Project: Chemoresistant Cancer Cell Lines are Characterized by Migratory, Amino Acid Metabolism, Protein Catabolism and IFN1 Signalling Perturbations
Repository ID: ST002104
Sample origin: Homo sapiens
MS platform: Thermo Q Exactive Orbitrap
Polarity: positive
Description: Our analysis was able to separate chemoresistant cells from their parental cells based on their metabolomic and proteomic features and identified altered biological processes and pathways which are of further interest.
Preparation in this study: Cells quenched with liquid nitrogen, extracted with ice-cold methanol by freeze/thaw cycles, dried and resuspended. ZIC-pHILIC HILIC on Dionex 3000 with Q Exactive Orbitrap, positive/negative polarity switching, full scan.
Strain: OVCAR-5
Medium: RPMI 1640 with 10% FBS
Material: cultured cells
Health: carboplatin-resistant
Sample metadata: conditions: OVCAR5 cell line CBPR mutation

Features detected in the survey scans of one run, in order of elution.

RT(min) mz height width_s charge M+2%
27.03 310.830 1.4e6 9 - -
27.03 417.775 1.3e6 28 - -
27.03 500.713 1.2e6 8 - -
27.03 506.708 1.1e6 7 - -
27.03 328.842 1.1e6 28 - -
27.03 283.818 1.1e6 11 - -
27.03 325.849 1.1e6 32 - -
27.03 593.642 1.1e6 13 - -
27.03 257.211 1.0e6 6 - -
27.03 308.832 9.8e5 9 - -
27.03 709.934 9.6e5 6 - -
27.03 302.844 8.0e5 6 - -
27.03 710.220 7.8e5 7 - -
27.03 591.644 7.5e5 9 - -
27.03 89.940 6.9e5 7 - -
27.03 301.830 6.7e5 7 - -
27.03 156.077 6.7e5 7 - -
27.03 595.640 6.5e5 10 - -
27.03 120.982 6.4e5 134 - -
27.03 372.750 6.2e5 7 - -
27.03 214.895 5.9e5 11 - -
27.03 621.568 5.8e5 7 - -
27.03 621.318 5.6e5 7 - -
27.03 223.896 5.5e5 7 - -
27.04 210.899 2.8e6 10 - -
27.04 194.118 1.3e6 33 - -
27.04 312.828 6.7e5 9 - -
27.04 330.264 6.0e5 6 - -
27.06 274.238 5.8e5 7 - -
27.08 349.265 3.1e6 16 2 -
27.08 176.962 2.6e6 8 - -
27.08 313.983 1.9e6 6 1 -
27.08 257.152 1.1e6 29 - -
27.08 391.960 8.6e5 6 1 -
27.08 193.988 6.3e5 6 - -
27.08 312.987 6.1e5 6 - -
27.08 399.763 5.7e5 8 - -
27.09 346.982 9.6e5 6 - -
27.09 212.116 8.7e5 83 - -
27.09 233.967 7.4e5 8 - -
